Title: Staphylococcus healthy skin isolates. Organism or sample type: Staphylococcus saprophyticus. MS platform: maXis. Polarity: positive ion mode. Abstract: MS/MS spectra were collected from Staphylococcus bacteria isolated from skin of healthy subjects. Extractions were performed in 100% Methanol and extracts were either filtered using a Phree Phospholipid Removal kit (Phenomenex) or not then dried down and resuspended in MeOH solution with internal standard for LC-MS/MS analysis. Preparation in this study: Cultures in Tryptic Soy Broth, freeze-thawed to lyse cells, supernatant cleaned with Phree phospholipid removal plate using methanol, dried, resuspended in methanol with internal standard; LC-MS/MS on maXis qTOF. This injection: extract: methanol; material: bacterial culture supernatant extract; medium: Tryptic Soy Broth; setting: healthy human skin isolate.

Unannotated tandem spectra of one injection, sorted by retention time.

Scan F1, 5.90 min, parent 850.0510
**> 30 %** 808.0032
**5–30 %** 176.0032 / 215.9680 / 245.9281 / 247.9246 / 288.0005 / 500.9975 / 563.9637 / 578.7640 / 675.9426 / 675.9666 / 693.9957 / 808.9182 / 809.0145

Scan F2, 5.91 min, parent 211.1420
**> 30 %** 211.1402
**5–30 %** 183.1489
**≤ 5 %** 86.0847 / 97.0656 / 139.1313 / 167.1564 / 170.9563 / 171.1260 / 195.0606

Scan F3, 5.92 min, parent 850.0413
**> 30 %** 807.9872 / 850.0493
**5–30 %** 225.8938 / 295.2303 / 317.9117 / 319.9302 / 337.9568 / 429.7105 / 451.9487 / 543.9218 / 548.9594 / 675.9995 / 677.0072 / 809.0085

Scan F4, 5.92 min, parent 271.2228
**> 30 %** 271.2196
**5–30 %** 94.0748 / 97.0983 / 109.1005 / 121.1040 / 137.0967 / 151.1467 / 211.1153 / 211.1368 / 237.1090 / 245.2029 / 269.1035

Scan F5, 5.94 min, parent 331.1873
**> 30 %** 331.1830
**5–30 %** 122.0973 / 164.0854 / 164.9206 / 176.9864 / 224.9112 / 225.2185 / 271.1347 / 271.1702 / 271.2111 / 309.2057 / 314.0795

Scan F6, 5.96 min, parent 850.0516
**> 30 %** 808.0023 / 808.9962 / 850.0430
**5–30 %** 182.0720 / 298.1572 / 391.0651 / 451.9348 / 454.9387 / 496.2762 / 505.0796 / 564.9308 / 655.9575 / 675.9796 / 834.4111

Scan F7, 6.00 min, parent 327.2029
**> 30 %** 177.1352 / 327.2053
**5–30 %** 130.0514 / 133.0652 / 164.9289 / 233.0703 / 267.2576 / 285.2741 / 302.0905 / 310.2038 / 323.0370
**≤ 5 %** 303.7126

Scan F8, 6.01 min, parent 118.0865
**> 30 %** 118.0865
**5–30 %** 118.1234
**≤ 5 %** 118.5282

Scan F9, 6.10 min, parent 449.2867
**> 30 %** 250.8064 / 251.0536 / 284.8836 / 325.1830 / 330.2900 / 345.2028 / 361.0221 / 406.1483 / 425.1264 / 447.2211

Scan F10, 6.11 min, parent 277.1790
**> 30 %** 123.1137 / 235.1665
**5–30 %** 149.0192 / 191.0865 / 220.1085 / 221.1130 / 233.1353 / 235.1360 / 266.9118

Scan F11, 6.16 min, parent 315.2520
**> 30 %** 315.2522
**5–30 %** 80.9485 / 94.9739 / 101.0571 / 149.1187 / 157.1229 / 181.1613 / 257.1339 / 258.1346 / 275.0827 / 279.2237 / 280.2296 / 295.2361 / 313.1444

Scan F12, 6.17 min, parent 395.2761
**> 30 %** 395.2708
**5–30 %** 101.0556 / 119.0839 / 216.0365 / 236.0814 / 243.1250 / 272.8294 / 335.0888 / 358.8423 / 366.0978 / 375.2985 / 393.2650
**≤ 5 %** 249.8683 / 252.1469

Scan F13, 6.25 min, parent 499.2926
**> 30 %** 327.2878
**5–30 %** 155.0126 / 304.0640 / 328.2467 / 328.2953 / 329.2886 / 385.0137 / 415.3788 / 434.9178 / 449.3673 / 463.2701 / 464.2918 / 478.2702 / 482.3079

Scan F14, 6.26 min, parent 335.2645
**> 30 %** 106.9551 / 177.1261 / 289.2681 / 317.2601 / 318.2576
**5–30 %** 181.0911 / 314.0394 / 330.1005 / 333.1654

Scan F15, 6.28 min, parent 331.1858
**> 30 %** 331.1833
**5–30 %** 96.0847 / 134.8849 / 147.0708 / 164.9282 / 171.1058 / 213.1329 / 261.1052 / 271.2035 / 275.1007 / 275.1267 / 297.2216 / 328.0370 / 329.1610

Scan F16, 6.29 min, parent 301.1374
**> 30 %** 301.1340
**5–30 %** 132.0909 / 139.0770 / 186.1414 / 214.0556 / 241.2363 / 299.1623
**≤ 5 %** 142.9377

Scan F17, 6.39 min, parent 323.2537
**> 30 %** 323.2524
**5–30 %** 80.9408 / 183.0226 / 265.2532 / 284.9064 / 307.2225
**≤ 5 %** 276.0369

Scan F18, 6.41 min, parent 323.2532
**> 30 %** 323.2494
**5–30 %** 247.2387 / 265.2567 / 300.0821 / 305.2500 / 307.1996 / 307.2522 / 321.2170

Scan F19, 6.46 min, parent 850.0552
**> 30 %** 808.0012 / 850.0665
**5–30 %** 236.9375 / 269.9024 / 315.1905 / 337.1080 / 359.9467 / 388.9992 / 447.1494 / 566.9227 / 584.9534 / 807.8179 / 808.9529 / 809.0179

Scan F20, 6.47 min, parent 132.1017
**> 30 %** 132.1003
**5–30 %** 86.0633

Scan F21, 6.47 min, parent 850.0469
**> 30 %** 808.0051
**5–30 %** 228.9073 / 269.9298 / 357.9485 / 359.9482 / 471.9530 / 523.9281 / 563.9603 / 635.9601 / 675.8005 / 675.9365 / 675.9756 / 809.0113 / 850.0535

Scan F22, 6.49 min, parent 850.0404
**> 30 %** 808.0024
**5–30 %** 177.9961 / 228.9195 / 236.9644 / 257.9327 / 314.0572 / 364.9810 / 484.8867 / 627.9760 / 675.9832 / 695.9793 / 808.8189 / 809.0162 / 848.4253

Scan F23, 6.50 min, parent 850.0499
**> 30 %** 807.9952 / 850.0540
**5–30 %** 185.0518 / 247.9310 / 254.9465 / 258.8148 / 266.9232 / 337.9396 / 341.9492 / 387.8975 / 403.9182 / 523.9511 / 543.9590 / 809.0182

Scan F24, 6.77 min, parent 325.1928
**> 30 %** 325.1976
**5–30 %** 97.1042 / 175.1034 / 228.1740 / 237.0832 / 244.1230 / 261.2365 / 265.1820 / 270.9391 / 281.0493 / 285.2308 / 323.0049 / 323.1426 / 323.2514

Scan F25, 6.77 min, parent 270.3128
**> 30 %** 270.3139
**5–30 %** 251.1734

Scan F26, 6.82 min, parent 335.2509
**> 30 %** 335.2502
**5–30 %** 137.0968

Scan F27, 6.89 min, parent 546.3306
**> 30 %** 375.1713 / 487.2883
**5–30 %** 142.9487 / 263.0484 / 319.1125 / 320.1047 / 376.1757 / 431.1764 / 431.2356 / 432.2152 / 433.2383 / 488.2951 / 489.1852 / 509.2919

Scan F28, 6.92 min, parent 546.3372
**> 30 %** 263.0436 / 319.1049 / 375.1689 / 376.1669 / 431.2269 / 487.2974 / 488.3039
**5–30 %** 138.9017 / 230.1011 / 262.9681 / 338.2261 / 432.2195 / 432.2509 / 509.2921

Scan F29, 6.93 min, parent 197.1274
**> 30 %** 197.1256
**5–30 %** 91.0513 / 124.0954 / 155.1323 / 169.1378 / 179.0518 / 190.9835

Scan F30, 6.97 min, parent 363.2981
**> 30 %** 150.0343 / 317.2914 / 317.3132 / 318.2550 / 327.3038 / 345.2436 / 345.2782 / 346.2802

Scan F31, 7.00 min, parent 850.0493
**> 30 %** 807.9963 / 850.0425
**5–30 %** 110.0732 / 212.9278 / 248.9179 / 288.0046 / 463.2758 / 523.9543 / 543.9658 / 563.9694 / 608.9772 / 807.9183 / 808.8904 / 808.9936

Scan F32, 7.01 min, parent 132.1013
**> 30 %** 86.0933 / 132.0998
**5–30 %** 87.0977 / 121.9732

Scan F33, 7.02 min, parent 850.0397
**> 30 %** 807.9930
**5–30 %** 228.0430 / 269.9466 / 327.9802 / 359.9565 / 360.9290 / 461.9802 / 523.8593 / 523.9686 / 563.9857 / 582.8423 / 808.4412 / 809.0079 / 809.9998

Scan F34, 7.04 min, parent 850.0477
**> 30 %** 675.9692 / 808.0010 / 850.0569
**5–30 %** 328.9386 / 471.9676 / 521.3824 / 543.9798 / 656.9859 / 675.8528 / 807.8003 / 807.8753 / 809.0167 / 810.0170 / 848.4714

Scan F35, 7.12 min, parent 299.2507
**> 30 %** 253.2507 / 281.2465
**5–30 %** 97.0659 / 97.0975 / 102.0889 / 165.1272 / 221.2167 / 239.2110 / 253.2255 / 256.2686 / 257.2710 / 258.2401 / 282.2425 / 282.2616

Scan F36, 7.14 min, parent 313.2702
**> 30 %** 313.2692
**5–30 %** 95.0831 / 139.1239 / 167.1359 / 173.1566 / 197.0933 / 236.8757 / 237.0992 / 238.1130 / 239.2441 / 257.2345 / 270.2969 / 289.1122

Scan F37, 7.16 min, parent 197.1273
**> 30 %** 197.1255
**5–30 %** 98.0335 / 150.9610 / 169.1339 / 178.1139 / 178.1372

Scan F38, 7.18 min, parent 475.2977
**> 30 %** 251.0488 / 305.9954 / 307.1091 / 363.1709 / 419.2369
**5–30 %** 123.1038 / 142.9342 / 175.0146 / 277.2120 / 308.1210 / 363.2052 / 364.1519 / 382.1839 / 473.2178

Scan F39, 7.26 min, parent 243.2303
**> 30 %** 107.0817 / 111.1050 / 149.1043 / 157.1206 / 184.9722

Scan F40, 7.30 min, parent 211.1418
**> 30 %** 211.1389
**5–30 %** 167.1585 / 207.1274

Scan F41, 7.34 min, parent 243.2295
**> 30 %** 243.2305
**5–30 %** 103.0743
**≤ 5 %** 85.0986 / 117.0892 / 120.0791 / 139.1127 / 166.9850 / 173.1487 / 201.1852 / 205.1949 / 225.0608 / 226.1810 / 241.2102

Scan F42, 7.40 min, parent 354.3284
**> 30 %** 203.1797 / 319.2971 / 331.2993
**5–30 %** 109.0680 / 143.0921 / 151.1124 / 165.1191 / 175.1466 / 212.1971 / 233.2233 / 253.2186 / 297.1221 / 313.2935 / 333.3254

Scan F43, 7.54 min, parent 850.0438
**> 30 %** 675.9877 / 807.9561 / 808.0083 / 809.0095 / 850.0470
**5–30 %** 260.9257 / 262.9039 / 285.0075 / 297.8315 / 299.8764 / 349.0007 / 352.1583 / 369.8022 / 808.1276

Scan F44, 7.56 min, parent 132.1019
**> 30 %** 132.1004
**5–30 %** 86.0921

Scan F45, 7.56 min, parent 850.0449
**> 30 %** 807.9982
**5–30 %** 153.9803 / 155.0689 / 236.9577 / 238.9808 / 248.9217 / 306.9887 / 326.8277 / 337.9245 / 470.9290 / 675.9742 / 809.0235 / 809.9763 / 850.0553

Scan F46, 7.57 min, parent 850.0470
**> 30 %** 808.0012 / 808.9790 / 850.0414
**5–30 %** 166.0388 / 173.9965 / 225.9269 / 228.9101 / 243.9267 / 245.9394 / 381.9405 / 492.2547 / 543.9399 / 583.9651 / 675.9763

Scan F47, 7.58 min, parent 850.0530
**> 30 %** 807.9623 / 808.0095 / 850.0528
**5–30 %** 226.9157 / 233.9507 / 317.9511 / 382.8655 / 545.0179 / 563.9711 / 583.9740 / 655.9731 / 676.0117 / 676.9866 / 809.0154

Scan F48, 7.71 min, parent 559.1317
**> 30 %** 559.1312
**5–30 %** 184.8484 / 226.0578 / 262.1732 / 284.0531 / 285.0185 / 285.9958 / 287.9780 / 297.0821 / 356.0281 / 357.0515 / 373.1031 / 399.2656 / 444.9720

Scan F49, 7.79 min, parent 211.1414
**> 30 %** 211.1388
**5–30 %** 105.0734 / 183.1493

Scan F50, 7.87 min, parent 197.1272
**> 30 %** 197.1246
**5–30 %** 98.0585 / 153.1595 / 169.0885 / 169.1298 / 179.1153 / 181.1611

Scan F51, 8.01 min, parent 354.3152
**> 30 %** 313.2821 / 331.3014 / 332.3003 / 354.3174
**5–30 %** 99.0638 / 173.1409 / 239.2293 / 250.2374 / 271.2452 / 329.2174 / 333.3039 / 352.2467
**≤ 5 %** 331.4069

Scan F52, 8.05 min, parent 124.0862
**> 30 %** 124.0853
**5–30 %** 123.0843 / 123.9665 / 124.0394

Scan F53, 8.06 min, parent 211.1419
**> 30 %** 211.1395
**5–30 %** 155.1500 / 165.0719 / 183.1457 / 183.1701

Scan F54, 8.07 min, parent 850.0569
**> 30 %** 319.9289 / 808.0062
**5–30 %** 257.9454 / 358.9635 / 409.9404 / 436.7442 / 485.1060 / 563.9309 / 589.3736 / 635.9511 / 675.9698 / 693.9208 / 808.9308 / 808.9927

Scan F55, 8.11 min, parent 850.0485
**> 30 %** 808.0107 / 809.0095
**5–30 %** 248.9126 / 248.9954 / 274.9284 / 296.9932 / 351.9777 / 431.9500 / 490.1340 / 563.9526 / 675.9887 / 676.9734 / 808.8976 / 850.0378

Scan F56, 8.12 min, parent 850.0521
**> 30 %** 808.0049
**5–30 %** 212.8326 / 230.9151 / 275.9658 / 277.9203 / 287.9951 / 296.9756 / 354.2831 / 430.6909 / 543.9686 / 641.2990 / 655.9789 / 675.9959 / 809.0035

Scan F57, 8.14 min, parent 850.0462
**> 30 %** 807.9999
**5–30 %** 156.9453 / 250.8945 / 287.9972 / 304.8503 / 319.9305 / 328.9470 / 373.0878 / 376.8273 / 521.9572 / 675.9772 / 790.0086 / 809.0007 / 850.0496

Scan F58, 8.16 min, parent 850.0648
**> 30 %** 675.9777 / 808.0013
**5–30 %** 167.9428 / 232.9445 / 244.9214 / 249.9018 / 332.9801 / 349.8975 / 409.2863 / 480.7419 / 501.0020 / 583.9575 / 656.3870 / 809.0120

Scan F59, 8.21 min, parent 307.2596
**> 30 %** 307.2617
**5–30 %** 279.1068

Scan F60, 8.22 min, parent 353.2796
**> 30 %** 353.2823
**5–30 %** 198.1531 / 313.2686 / 350.9567

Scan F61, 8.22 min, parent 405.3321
**> 30 %** 405.3355
**5–30 %** 101.0615
**≤ 5 %** 82.9838 / 266.9967 / 281.2542 / 379.2745 / 387.3198

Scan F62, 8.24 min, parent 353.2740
**> 30 %** 132.0882 / 273.1516 / 279.1468 / 314.2969 / 331.3076
**5–30 %** 295.1125 / 309.3050 / 315.1383 / 351.1559 / 351.2599

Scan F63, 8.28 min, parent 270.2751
**> 30 %** 270.2753
**5–30 %** 184.8898

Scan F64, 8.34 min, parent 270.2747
**> 30 %** 270.2776
**5–30 %** 215.1822 / 255.1575
**≤ 5 %** 217.7477

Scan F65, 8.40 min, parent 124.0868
**> 30 %** 124.0868
**5–30 %** 83.0598

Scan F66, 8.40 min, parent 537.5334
**> 30 %** 282.2751
**5–30 %** 271.2589 / 281.2991 / 283.2805 / 285.0268 / 299.3036 / 300.3168 / 347.0033 / 400.4050 / 491.2274
**≤ 5 %** 184.8909 / 299.2457 / 310.3109 / 373.1026

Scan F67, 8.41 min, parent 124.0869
**> 30 %** 124.0846
**5–30 %** 123.0498 / 124.0381
**≤ 5 %** 123.0889 / 124.1129

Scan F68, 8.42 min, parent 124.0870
**> 30 %** 124.0869
**5–30 %** 124.0581 / 124.1082

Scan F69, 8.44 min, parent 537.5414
**> 30 %** 282.2737 / 299.2992
**5–30 %** 149.0122 / 167.1086 / 218.9359 / 223.0671 / 233.1814 / 281.2916 / 282.2321 / 283.2775 / 299.0716 / 299.2318 / 310.3169 / 493.3261

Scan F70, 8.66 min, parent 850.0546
**> 30 %** 807.9495 / 808.0010 / 850.0443
**5–30 %** 145.8996 / 221.0231 / 236.9543 / 280.9669 / 324.9205 / 338.8178 / 358.1253 / 410.9057 / 431.9480 / 675.9437 / 808.9934

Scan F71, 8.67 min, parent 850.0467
**> 30 %** 807.9858
**5–30 %** 221.1002 / 226.0903 / 228.9116 / 237.9478 / 284.8116 / 328.9598 / 342.7632 / 543.9688 / 563.9533 / 565.9527 / 675.9945 / 808.9922 / 810.0212

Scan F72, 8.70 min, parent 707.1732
**> 30 %** 707.1674
**5–30 %** 223.0639 / 225.0462 / 299.0696 / 300.0765 / 301.0700 / 356.0753 / 357.0760 / 371.0983 / 372.1050 / 373.0824 / 431.0828 / 445.0970 / 447.0989

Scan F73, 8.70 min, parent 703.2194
**> 30 %** 223.0622 / 225.0380 / 285.0085 / 299.0614 / 355.0693 / 359.0261 / 371.1055 / 372.1019 / 429.0778 / 445.1238 / 446.1118
**5–30 %** 297.0834 / 361.0348 / 373.0953

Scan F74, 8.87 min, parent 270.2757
**> 30 %** 270.2749
**5–30 %** 208.1363 / 211.1398 / 241.0964 / 241.9788
**≤ 5 %** 212.1386

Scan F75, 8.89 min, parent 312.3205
**> 30 %** 183.0681 / 209.1321 / 237.1273 / 294.3055
**5–30 %** 310.3033

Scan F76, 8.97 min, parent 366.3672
**> 30 %** 366.3684
**5–30 %** 97.0927 / 107.0937 / 139.1372 / 167.0593 / 167.1414 / 208.8625 / 240.2394 / 254.2384 / 279.2704 / 307.3011 / 322.0951 / 331.3229 / 350.3412

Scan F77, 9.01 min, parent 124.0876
**> 30 %** 124.0870
**5–30 %** 123.0957 / 124.0377 / 124.0531

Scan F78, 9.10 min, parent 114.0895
**> 30 %** 114.0898
**5–30 %** 79.0452 / 96.0814

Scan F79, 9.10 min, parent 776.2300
**> 30 %** 299.0637 / 355.0664 / 371.1021 / 372.1003 / 693.9816
**5–30 %** 223.0570 / 225.0429 / 281.0489 / 285.0104 / 297.0812 / 300.0550 / 359.0214 / 373.0996 / 445.1210

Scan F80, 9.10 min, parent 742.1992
**> 30 %** 299.0594 / 300.0594 / 359.0312 / 503.1012
**5–30 %** 225.0306 / 239.0970 / 281.0538 / 285.0110 / 301.0568 / 344.9658 / 355.0721 / 429.0894 / 430.0785 / 431.0840

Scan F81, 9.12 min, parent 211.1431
**> 30 %** 211.1391
**5–30 %** 98.0607 / 111.0833 / 147.9839 / 183.1487 / 193.1538
**≤ 5 %** 184.8734

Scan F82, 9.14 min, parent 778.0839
**> 30 %** 299.0557 / 355.0640 / 371.1016 / 693.9697 / 736.0347
**5–30 %** 298.0801 / 316.1075 / 356.0704 / 372.0912 / 430.0346 / 432.0677 / 445.1143 / 609.3903 / 694.9863

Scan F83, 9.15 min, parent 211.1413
**> 30 %** 211.1393
**5–30 %** 86.0935 / 183.1360 / 194.1185 / 196.0720

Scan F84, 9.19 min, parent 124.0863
**> 30 %** 123.0931 / 124.0857

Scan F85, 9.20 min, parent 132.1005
**> 30 %** 132.0979
**5–30 %** 86.0877

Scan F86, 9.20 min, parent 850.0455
**> 30 %** 808.0018 / 850.0462
**5–30 %** 225.0295 / 299.0614 / 324.9243 / 355.0648 / 358.9715 / 359.9609 / 371.0892 / 429.0918 / 445.0862 / 446.1256 / 675.9977 / 809.0059

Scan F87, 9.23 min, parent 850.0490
**> 30 %** 807.9974
**5–30 %** 228.8925 / 266.9989 / 281.0515 / 339.9439 / 355.0568 / 359.0148 / 371.0929 / 431.9450 / 675.9922 / 807.8904 / 808.1646 / 808.9929 / 850.0515

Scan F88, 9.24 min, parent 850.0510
**> 30 %** 807.9983 / 850.0552
**5–30 %** 117.0866 / 161.0348 / 253.9564 / 329.9955 / 431.9430 / 563.9704 / 583.9875 / 593.0278 / 675.9804 / 808.9150 / 808.9861 / 809.0275

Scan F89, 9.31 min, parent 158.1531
**> 30 %** 158.1511
**5–30 %** 103.3709

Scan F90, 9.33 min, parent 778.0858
**> 30 %** 245.9444 / 371.1050 / 561.9172 / 693.9758 / 736.0342 / 737.0289
**5–30 %** 259.8639 / 284.9858 / 295.9431 / 297.9288 / 554.4171 / 562.9691 / 693.9034 / 694.9929

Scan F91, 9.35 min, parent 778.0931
**> 30 %** 561.9752 / 693.9762 / 736.0389 / 778.0829
**5–30 %** 226.9149 / 277.9196 / 295.1087 / 297.9731 / 299.0849 / 317.9189 / 318.9520 / 372.0992 / 693.9052 / 695.0374
